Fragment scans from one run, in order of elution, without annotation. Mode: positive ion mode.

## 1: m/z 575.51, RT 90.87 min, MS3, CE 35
238.9971 -- 0.560
245.0378 -- 0.271
263.3218 -- 0.636
297.2535 -- 0.122
301.4410 -- 0.178
313.1898 -- 0.123
319.3969 -- 1.000
337.5031 -- 0.121
483.4932 -- 0.105
501.5234 -- 0.498

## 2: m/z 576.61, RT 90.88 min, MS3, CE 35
175.0968 -- 0.110
207.1801 -- 0.134
239.0811 -- 0.476
245.2189 -- 0.300
263.1480 -- 1.000
283.3088 -- 0.103
301.3814 -- 0.120
319.3467 -- 0.394
501.6549 -- 0.425
520.7284 -- 0.110

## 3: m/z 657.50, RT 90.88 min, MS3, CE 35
183.9366 -- 0.378
474.6290 -- 0.541
488.7793 -- 0.249
598.4089 -- 1.000

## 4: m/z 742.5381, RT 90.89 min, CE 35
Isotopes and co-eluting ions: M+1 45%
601.5173 -- 1.000

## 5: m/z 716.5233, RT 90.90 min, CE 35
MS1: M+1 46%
575.5347 -- 1.000

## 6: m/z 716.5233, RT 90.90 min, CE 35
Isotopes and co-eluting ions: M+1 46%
575.5536 -- 1.000
576.4625 -- 0.109

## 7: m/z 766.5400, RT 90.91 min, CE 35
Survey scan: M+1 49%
348.4301 -- 0.117
390.9767 -- 0.055
624.7146 -- 0.185
625.6573 -- 1.000
678.1825 -- 0.054
722.5206 -- 0.316
723.5395 -- 0.315
730.5009 -- 0.136
747.4240 -- 0.066
748.6238 -- 0.117

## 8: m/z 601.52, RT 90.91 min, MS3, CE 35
175.1281 -- 0.085
245.3303 -- 0.216
247.2036 -- 0.219
263.2932 -- 0.491
265.2252 -- 1.000
277.3987 -- 0.091
319.3291 -- 0.739
339.5570 -- 0.131
527.6354 -- 0.310
545.5449 -- 0.104

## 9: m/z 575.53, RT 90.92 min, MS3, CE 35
175.0606 -- 0.096
193.0897 -- 0.088
239.1482 -- 0.431
245.3503 -- 0.255
249.1514 -- 0.130
263.2662 -- 1.000
313.4008 -- 0.124
319.2701 -- 0.710
335.4265 -- 0.093
501.5645 -- 0.282

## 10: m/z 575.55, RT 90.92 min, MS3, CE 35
164.9171 -- 0.190
205.1404 -- 0.183
239.1026 -- 0.692
245.3263 -- 0.328
259.1648 -- 0.117
263.2406 -- 1.000
313.2786 -- 0.156
319.2843 -- 0.546
337.4335 -- 0.245
501.7891 -- 0.655

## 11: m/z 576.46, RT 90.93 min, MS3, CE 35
175.1277 -- 0.111
212.8977 -- 0.099
238.9781 -- 0.739
245.4112 -- 0.378
263.3304 -- 0.977
264.2945 -- 0.108
319.3606 -- 1.000
483.4348 -- 0.114
501.5958 -- 0.348
519.4832 -- 0.165

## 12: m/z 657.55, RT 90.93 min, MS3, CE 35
184.1409 -- 0.238
474.5886 -- 0.288
488.5929 -- 0.099
492.2737 -- 0.087
598.4684 -- 1.000
605.3485 -- 0.058

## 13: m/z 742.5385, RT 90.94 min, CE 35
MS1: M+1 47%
601.6122 -- 1.000

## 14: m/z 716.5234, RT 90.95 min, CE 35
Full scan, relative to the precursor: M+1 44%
575.5112 -- 1.000

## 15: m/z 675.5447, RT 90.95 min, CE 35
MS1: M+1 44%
599.6000 -- 0.044
657.5444 -- 1.000
658.5401 -- 0.247
659.1987 -- 0.047

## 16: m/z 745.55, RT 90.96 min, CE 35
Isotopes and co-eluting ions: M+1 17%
602.4516 -- 0.117
603.5775 -- 0.282
604.6015 -- 1.000

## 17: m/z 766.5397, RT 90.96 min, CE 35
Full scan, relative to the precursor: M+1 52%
625.4898 -- 1.000

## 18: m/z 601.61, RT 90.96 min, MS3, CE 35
245.1873 -- 0.223
247.3280 -- 0.225
263.3067 -- 0.483
265.3529 -- 1.000
319.3008 -- 0.394
321.3528 -- 0.192
339.3675 -- 0.149
509.7490 -- 0.107
527.6104 -- 0.199
545.6290 -- 0.173

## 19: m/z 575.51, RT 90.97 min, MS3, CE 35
189.1357 -- 0.199
191.2070 -- 0.155
239.0723 -- 0.567
245.1653 -- 0.180
263.2435 -- 1.000
313.3806 -- 0.225
319.3472 -- 0.867
483.6932 -- 0.240
501.3426 -- 0.257
519.4030 -- 0.170

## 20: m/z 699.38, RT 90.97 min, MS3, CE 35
595.5823 -- 1.000

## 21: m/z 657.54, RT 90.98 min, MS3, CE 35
236.2113 -- 0.302
474.5440 -- 0.637
529.6091 -- 0.080
562.9948 -- 0.235
598.4255 -- 1.000

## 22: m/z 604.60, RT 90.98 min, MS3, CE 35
178.0759 -- 0.177
193.1217 -- 0.187
263.2624 -- 0.304
265.3133 -- 1.000
266.3065 -- 0.323
281.3607 -- 0.164
321.2930 -- 0.387
339.3142 -- 0.229
529.7618 -- 0.253
530.7900 -- 0.560

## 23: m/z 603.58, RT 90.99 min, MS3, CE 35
219.0542 -- 0.282
246.0687 -- 0.463
262.2861 -- 0.387
264.3924 -- 1.000
265.2592 -- 0.118
266.1210 -- 0.245
275.1858 -- 0.151
570.7316 -- 0.108

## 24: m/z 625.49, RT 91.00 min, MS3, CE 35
313.1986 -- 0.041
325.4114 -- 0.045
341.4121 -- 1.000

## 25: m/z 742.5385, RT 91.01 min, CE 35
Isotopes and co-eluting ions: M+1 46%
601.5386 -- 1.000

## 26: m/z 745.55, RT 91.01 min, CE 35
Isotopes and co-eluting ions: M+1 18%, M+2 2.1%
602.5760 -- 0.200
603.8484 -- 0.244
604.5951 -- 1.000

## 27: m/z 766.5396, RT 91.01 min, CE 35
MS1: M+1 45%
299.1864 -- 0.080
404.4865 -- 0.044
500.2646 -- 0.040
625.4318 -- 1.000
626.0418 -- 0.175
721.3956 -- 0.141
722.4722 -- 0.191
723.5811 -- 0.745

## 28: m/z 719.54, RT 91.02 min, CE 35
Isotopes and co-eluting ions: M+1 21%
569.9562 -- 0.040
576.8861 -- 0.172
577.5530 -- 0.506
578.6075 -- 1.000

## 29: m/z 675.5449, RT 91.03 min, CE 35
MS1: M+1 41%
317.3807 -- 0.143
375.1005 -- 0.098
421.2216 -- 0.127
474.4525 -- 0.093
536.4958 -- 0.141
561.7067 -- 0.124
588.5492 -- 0.108
600.8168 -- 0.140
658.4581 -- 0.904
659.5206 -- 1.000

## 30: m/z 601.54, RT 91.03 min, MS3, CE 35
188.8625 -- 0.101
247.3108 -- 0.289
263.2506 -- 0.922
265.2853 -- 1.000
301.3261 -- 0.077
319.3233 -- 0.848
321.3887 -- 0.215
491.7041 -- 0.091
509.4907 -- 0.253
527.5823 -- 0.630

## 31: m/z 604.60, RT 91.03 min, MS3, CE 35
248.4334 -- 0.356
250.2737 -- 0.302
263.2041 -- 0.345
264.1631 -- 0.350
265.3466 -- 0.854
266.1772 -- 0.835
267.2393 -- 1.000
340.4208 -- 0.300
530.5778 -- 0.954
568.4009 -- 0.359

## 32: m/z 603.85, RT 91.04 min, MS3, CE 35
180.1559 -- 0.160
238.3407 -- 0.545
248.1999 -- 0.279
263.3958 -- 0.282
265.3246 -- 1.000
319.8277 -- 0.206
321.8004 -- 0.240
511.9241 -- 0.193
530.6135 -- 0.140
548.4092 -- 0.347

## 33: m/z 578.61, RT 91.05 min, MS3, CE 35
237.1962 -- 0.875
245.3212 -- 0.873
246.6273 -- 0.526
247.4437 -- 0.341
248.0870 -- 0.400
267.1834 -- 1.000
270.8821 -- 0.212
293.2224 -- 0.211
314.4057 -- 0.514
323.7258 -- 0.549

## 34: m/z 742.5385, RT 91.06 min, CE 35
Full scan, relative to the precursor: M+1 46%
601.5663 -- 1.000
602.5233 -- 0.607

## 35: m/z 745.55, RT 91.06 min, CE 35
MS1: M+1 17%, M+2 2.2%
602.4450 -- 0.142
603.7222 -- 0.263
604.6721 -- 1.000

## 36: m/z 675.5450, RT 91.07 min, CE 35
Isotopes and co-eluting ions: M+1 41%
259.0499 -- 0.110
444.6723 -- 0.170
536.3148 -- 0.076
633.0867 -- 0.109
658.4843 -- 1.000
659.5528 -- 0.707

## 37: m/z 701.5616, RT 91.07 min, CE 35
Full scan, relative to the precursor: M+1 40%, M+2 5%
337.3651 -- 0.448
338.1733 -- 0.133
363.7695 -- 0.236
364.3848 -- 1.000
365.3067 -- 0.319
575.5733 -- 0.117
576.4938 -- 0.293
624.8062 -- 0.324
665.5622 -- 0.072
683.8738 -- 0.697

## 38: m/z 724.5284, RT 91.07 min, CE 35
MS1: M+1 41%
361.4244 -- 0.189
364.3084 -- 1.000
706.4185 -- 0.135

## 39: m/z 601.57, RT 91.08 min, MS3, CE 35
203.1571 -- 0.326
227.2366 -- 0.145
245.4555 -- 0.208
247.4102 -- 0.410
263.3502 -- 0.854
265.1807 -- 1.000
319.2248 -- 0.614
339.4532 -- 0.152
509.6306 -- 0.304
527.3669 -- 0.464

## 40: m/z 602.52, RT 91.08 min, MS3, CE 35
245.2496 -- 0.217
247.2310 -- 0.291
263.1494 -- 0.583
264.2094 -- 0.205
265.3176 -- 1.000
266.2682 -- 0.261
319.4137 -- 0.610
320.2631 -- 0.373
527.7149 -- 0.347
528.6649 -- 0.254

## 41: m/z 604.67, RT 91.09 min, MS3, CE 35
216.0761 -- 0.366
231.3563 -- 0.320
248.1787 -- 0.596
265.8783 -- 0.880
266.5159 -- 1.000
267.1929 -- 0.784
322.5258 -- 0.319
324.4185 -- 0.242
340.4946 -- 0.338
405.6521 -- 0.329

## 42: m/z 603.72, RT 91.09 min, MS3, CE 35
206.1303 -- 0.419
247.2212 -- 1.000
248.4814 -- 0.917
265.3411 -- 0.252
267.4666 -- 0.430
284.1741 -- 0.745
287.3148 -- 0.510
340.4708 -- 0.780
400.5401 -- 0.410
431.7651 -- 0.272

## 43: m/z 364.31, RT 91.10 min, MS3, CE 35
266.3201 -- 1.000

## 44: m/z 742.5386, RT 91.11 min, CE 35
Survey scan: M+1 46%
601.5949 -- 1.000
602.5403 -- 0.982

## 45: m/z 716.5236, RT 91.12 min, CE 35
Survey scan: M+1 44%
576.4510 -- 1.000
577.5416 -- 0.348

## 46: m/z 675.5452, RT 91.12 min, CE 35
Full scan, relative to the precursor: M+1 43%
253.3078 -- 0.175
303.1646 -- 0.187
355.0583 -- 0.275
476.8448 -- 0.191
502.5341 -- 0.223
599.3694 -- 0.169
614.2160 -- 0.207
658.6026 -- 0.809
659.4822 -- 1.000
665.3374 -- 0.187

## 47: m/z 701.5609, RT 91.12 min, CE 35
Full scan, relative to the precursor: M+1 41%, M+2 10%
309.8985 -- 0.141
326.1588 -- 0.211
362.4269 -- 0.154
364.1713 -- 0.710
365.4375 -- 0.777
390.4648 -- 0.444
396.2657 -- 0.307
655.8245 -- 0.253
657.5834 -- 0.121
683.8129 -- 1.000

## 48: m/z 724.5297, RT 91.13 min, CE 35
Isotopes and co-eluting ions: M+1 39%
361.3339 -- 0.261
364.3964 -- 1.000
706.4520 -- 0.156

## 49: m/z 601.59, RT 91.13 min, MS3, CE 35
205.1715 -- 0.161
245.1250 -- 0.246
247.2883 -- 0.299
263.1348 -- 0.798
265.3110 -- 1.000
301.3071 -- 0.105
319.3514 -- 0.554
509.5262 -- 0.296
527.5342 -- 0.165
545.3421 -- 0.144

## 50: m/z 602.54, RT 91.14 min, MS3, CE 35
247.2108 -- 0.243
263.2924 -- 0.497
265.0991 -- 1.000
266.2637 -- 0.323
319.3411 -- 0.321
320.3313 -- 0.144
509.4846 -- 0.129
527.4898 -- 0.294
528.6419 -- 0.222
546.0042 -- 0.122

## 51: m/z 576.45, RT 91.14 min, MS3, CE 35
239.2642 -- 0.722
240.0918 -- 0.320
245.5005 -- 0.564
246.3351 -- 0.512
263.2144 -- 0.429
264.1233 -- 0.542
319.4307 -- 1.000
320.4963 -- 0.546
501.7598 -- 0.383
502.6261 -- 0.652

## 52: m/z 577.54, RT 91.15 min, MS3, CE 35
237.2049 -- 0.811
263.2698 -- 1.000
265.4283 -- 0.960
313.1910 -- 0.448
319.3799 -- 0.543
320.4467 -- 0.740
323.3427 -- 0.386
357.7101 -- 0.397
502.3300 -- 0.459
521.5565 -- 0.898

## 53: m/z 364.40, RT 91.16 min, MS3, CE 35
266.3925 -- 1.000

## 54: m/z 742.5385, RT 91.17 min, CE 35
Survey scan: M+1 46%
601.5523 -- 1.000
602.5540 -- 0.741

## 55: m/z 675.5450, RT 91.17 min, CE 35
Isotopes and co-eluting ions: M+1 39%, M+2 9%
598.4858 -- 0.052
631.8118 -- 0.068
657.5875 -- 1.000

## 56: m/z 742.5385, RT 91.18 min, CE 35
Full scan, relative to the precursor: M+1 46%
601.5468 -- 0.089
602.7374 -- 0.193
603.5782 -- 1.000

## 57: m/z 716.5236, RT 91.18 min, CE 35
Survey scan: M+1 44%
575.6655 -- 0.117
576.5440 -- 1.000
577.5896 -- 0.409

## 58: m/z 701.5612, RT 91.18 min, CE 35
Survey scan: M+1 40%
314.3713 -- 0.266
337.3437 -- 0.208
365.2834 -- 0.294
375.3701 -- 0.183
432.7567 -- 0.167
551.6660 -- 0.180
560.4966 -- 0.307
569.5839 -- 0.233
575.9506 -- 0.346
683.5401 -- 1.000

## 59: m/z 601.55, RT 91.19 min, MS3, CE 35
175.1344 -- 0.440
207.2183 -- 0.097
247.3267 -- 0.273
263.3871 -- 0.891
265.1658 -- 1.000
319.2384 -- 0.313
335.2904 -- 0.189
337.3714 -- 0.138
387.2604 -- 0.083
527.7354 -- 0.140

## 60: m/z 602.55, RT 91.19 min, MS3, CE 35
175.0854 -- 0.169
263.1785 -- 0.647
265.2359 -- 1.000
266.2231 -- 0.391
319.3813 -- 0.750
321.4448 -- 0.213
510.2139 -- 0.211
527.6754 -- 0.482
528.6978 -- 0.424
545.5482 -- 0.296

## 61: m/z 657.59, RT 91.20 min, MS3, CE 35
184.1505 -- 0.212
236.3008 -- 0.094
361.9931 -- 0.078
429.2784 -- 0.136
474.4500 -- 0.295
496.5169 -- 0.184
598.4526 -- 1.000

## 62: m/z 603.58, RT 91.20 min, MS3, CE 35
177.1905 -- 0.199
246.0992 -- 0.210
247.5225 -- 0.247
263.1284 -- 0.235
264.2206 -- 0.420
265.3512 -- 1.000
266.4659 -- 0.238
320.3021 -- 0.391
321.3655 -- 0.227
528.6049 -- 0.224

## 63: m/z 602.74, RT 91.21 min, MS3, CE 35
245.3417 -- 0.190
247.2818 -- 0.294
263.6879 -- 0.362
264.3292 -- 0.769
265.2624 -- 1.000
266.2352 -- 0.302
319.4493 -- 0.589
320.2982 -- 0.438
340.1187 -- 0.191
527.5663 -- 0.211

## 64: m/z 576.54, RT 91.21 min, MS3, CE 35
189.2329 -- 0.419
199.3394 -- 0.248
221.1197 -- 0.285
240.1361 -- 0.420
263.3169 -- 1.000
265.3070 -- 0.253
311.2495 -- 0.228
319.4193 -- 0.839
320.2449 -- 0.487
388.6566 -- 0.281

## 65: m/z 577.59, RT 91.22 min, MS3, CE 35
174.9327 -- 0.299
176.1098 -- 0.242
237.2864 -- 0.514
239.1971 -- 0.593
263.2993 -- 0.640
265.4034 -- 0.664
319.3698 -- 0.525
320.3181 -- 1.000
502.4830 -- 0.490
503.6038 -- 0.697

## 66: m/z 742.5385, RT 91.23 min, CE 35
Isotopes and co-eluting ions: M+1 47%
601.6605 -- 0.085
602.7498 -- 0.225
603.5543 -- 1.000

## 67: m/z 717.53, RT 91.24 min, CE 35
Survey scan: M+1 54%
575.4885 -- 1.000
576.5159 -- 0.178

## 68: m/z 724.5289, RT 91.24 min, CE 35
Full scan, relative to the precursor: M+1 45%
361.4075 -- 0.166
364.3076 -- 1.000
706.6331 -- 0.185

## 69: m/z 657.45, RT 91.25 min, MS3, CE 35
184.0226 -- 0.226
474.4553 -- 0.384
598.3477 -- 1.000

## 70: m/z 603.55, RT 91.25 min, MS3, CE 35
245.6829 -- 0.189
263.3614 -- 0.337
264.4021 -- 0.188
265.2788 -- 1.000
266.2901 -- 0.715
320.2783 -- 0.407
321.2659 -- 0.213
322.3529 -- 0.285
339.5878 -- 0.319
529.4643 -- 0.286

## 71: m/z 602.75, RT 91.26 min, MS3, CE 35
190.0421 -- 0.390
263.4451 -- 0.487
264.2792 -- 0.390
265.2800 -- 1.000
266.2778 -- 0.457
319.3033 -- 0.467
320.4233 -- 0.393
446.5518 -- 0.261
510.7585 -- 0.272
528.5596 -- 0.379

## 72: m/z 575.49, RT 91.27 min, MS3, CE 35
175.0379 -- 0.146
238.9705 -- 0.282
245.3604 -- 0.345
263.1905 -- 0.660
301.0591 -- 0.104
319.2224 -- 1.000
335.3100 -- 0.138
483.1575 -- 0.108
501.5718 -- 0.442
519.5302 -- 0.144

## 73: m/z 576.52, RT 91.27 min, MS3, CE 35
175.1605 -- 0.215
181.3088 -- 0.113
235.2933 -- 0.134
239.1233 -- 0.597
245.3112 -- 0.410
263.3431 -- 0.608
297.4533 -- 0.132
313.4293 -- 0.190
319.3924 -- 1.000
501.6978 -- 0.763

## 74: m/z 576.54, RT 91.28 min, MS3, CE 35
221.1881 -- 0.370
238.9071 -- 0.238
240.2960 -- 0.546
263.3310 -- 1.000
264.1686 -- 0.316
319.4265 -- 0.381
320.2962 -- 0.260
335.2629 -- 0.286
502.6259 -- 0.437
520.5146 -- 0.319

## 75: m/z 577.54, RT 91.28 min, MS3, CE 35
165.5795 -- 0.401
204.2738 -- 0.393
239.0665 -- 0.514
263.2678 -- 0.982
264.1489 -- 0.609
265.3010 -- 0.543
311.0909 -- 0.536
320.3768 -- 1.000
502.7141 -- 0.657
503.5368 -- 0.535

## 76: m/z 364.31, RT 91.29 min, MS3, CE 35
266.4022 -- 1.000

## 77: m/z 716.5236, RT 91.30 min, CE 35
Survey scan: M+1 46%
575.5242 -- 1.000

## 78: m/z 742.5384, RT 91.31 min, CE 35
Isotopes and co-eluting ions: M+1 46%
601.6940 -- 0.152
602.5734 -- 0.672
603.5629 -- 1.000

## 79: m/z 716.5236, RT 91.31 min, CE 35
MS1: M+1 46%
575.5195 -- 1.000
576.5050 -- 0.335

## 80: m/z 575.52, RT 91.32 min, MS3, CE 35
175.2140 -- 0.125
177.0210 -- 0.083
239.1106 -- 0.433
245.3632 -- 0.393
263.2925 -- 1.000
301.2862 -- 0.118
313.4384 -- 0.222
319.3610 -- 0.479
501.4391 -- 0.128
519.4664 -- 0.092

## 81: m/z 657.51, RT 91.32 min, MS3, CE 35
183.9128 -- 0.136
236.1758 -- 0.054
264.2465 -- 0.307
310.9738 -- 0.061
474.5693 -- 0.451
598.6563 -- 1.000

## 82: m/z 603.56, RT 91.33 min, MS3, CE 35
203.2045 -- 0.380
247.4010 -- 0.996
249.3737 -- 0.364
263.2678 -- 1.000
264.4075 -- 0.733
265.3327 -- 0.804
267.4386 -- 0.678
321.3045 -- 0.598
323.3898 -- 0.366
339.4568 -- 0.593

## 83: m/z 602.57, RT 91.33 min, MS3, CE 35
247.4870 -- 0.482
261.1086 -- 0.326
263.2448 -- 0.512
264.2513 -- 0.419
265.2423 -- 0.678
266.2993 -- 1.000
319.2473 -- 0.200
320.3829 -- 0.259
528.5767 -- 0.567
546.3925 -- 0.231

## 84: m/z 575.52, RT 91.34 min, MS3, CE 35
189.4129 -- 0.073
220.9700 -- 0.098
238.9994 -- 0.534
245.4528 -- 0.275
249.2451 -- 0.099
263.2329 -- 1.000
313.4359 -- 0.141
319.2181 -- 0.595
501.5887 -- 0.401
519.7993 -- 0.148

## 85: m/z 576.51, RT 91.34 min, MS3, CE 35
189.1202 -- 0.119
238.9764 -- 0.785
245.3133 -- 0.283
263.2380 -- 1.000
264.2440 -- 0.197
301.3883 -- 0.224
319.2349 -- 0.952
321.0405 -- 0.192
361.1678 -- 0.123
501.3607 -- 0.162

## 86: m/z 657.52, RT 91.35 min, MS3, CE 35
187.9444 -- 0.094
223.3141 -- 0.054
474.6716 -- 0.075
598.3487 -- 1.000

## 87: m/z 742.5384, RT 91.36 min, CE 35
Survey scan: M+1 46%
601.5497 -- 1.000

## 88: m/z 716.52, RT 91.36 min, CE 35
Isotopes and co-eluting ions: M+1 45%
575.5386 -- 1.000

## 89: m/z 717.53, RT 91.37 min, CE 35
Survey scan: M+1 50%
575.5165 -- 1.000
576.5285 -- 0.311

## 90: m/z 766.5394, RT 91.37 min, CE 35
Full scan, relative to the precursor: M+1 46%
625.5621 -- 1.000
722.3908 -- 0.045

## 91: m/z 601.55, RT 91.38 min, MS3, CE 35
175.1149 -- 0.104
245.3121 -- 0.128
247.2842 -- 0.121
263.3399 -- 0.616
265.2647 -- 1.000
319.2783 -- 0.307
381.5774 -- 0.068
509.4859 -- 0.135
527.7474 -- 0.245
545.4868 -- 0.100

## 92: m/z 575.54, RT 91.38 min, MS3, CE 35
162.9409 -- 0.122
221.1395 -- 0.291
239.0970 -- 0.729
245.4109 -- 0.347
263.2732 -- 1.000
277.4433 -- 0.092
301.2889 -- 0.124
313.4127 -- 0.185
319.3315 -- 0.628
501.4901 -- 0.469

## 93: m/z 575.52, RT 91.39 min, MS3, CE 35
175.1298 -- 0.124
215.3160 -- 0.090
238.9972 -- 0.469
241.2740 -- 0.101
245.2558 -- 0.087
263.2771 -- 0.964
301.1872 -- 0.093
313.3893 -- 0.139
319.1832 -- 1.000
501.5179 -- 0.480

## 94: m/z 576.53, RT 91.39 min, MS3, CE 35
199.0296 -- 0.093
203.0795 -- 0.089
221.2285 -- 0.145
235.1551 -- 0.093
239.0872 -- 0.742
245.1604 -- 0.229
263.2225 -- 1.000
319.2393 -- 0.806
501.4977 -- 0.571
519.5378 -- 0.226

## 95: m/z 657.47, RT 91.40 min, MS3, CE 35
205.6143 -- 0.067
236.4580 -- 0.044
474.5556 -- 0.265
488.3394 -- 0.250
598.4964 -- 1.000
611.4799 -- 0.137

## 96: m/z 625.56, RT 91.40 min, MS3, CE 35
341.4666 -- 1.000

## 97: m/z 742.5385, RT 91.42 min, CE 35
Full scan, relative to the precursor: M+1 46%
601.5436 -- 1.000

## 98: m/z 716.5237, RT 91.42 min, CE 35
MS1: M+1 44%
575.5186 -- 1.000

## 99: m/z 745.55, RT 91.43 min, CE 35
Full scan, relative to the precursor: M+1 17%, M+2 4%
602.5823 -- 0.177
603.7813 -- 0.300
604.6068 -- 1.000

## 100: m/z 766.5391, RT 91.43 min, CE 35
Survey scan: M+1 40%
439.5328 -- 0.042
625.6245 -- 1.000
723.4457 -- 0.052
749.5109 -- 0.042

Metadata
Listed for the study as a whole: food metagenome, blank sample
Mass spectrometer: LTQ-FT (Thermo Fisher Scientific)
Sample: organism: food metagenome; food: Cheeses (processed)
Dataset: Untargeted metabolome analysis of foods using LC-MS (1)
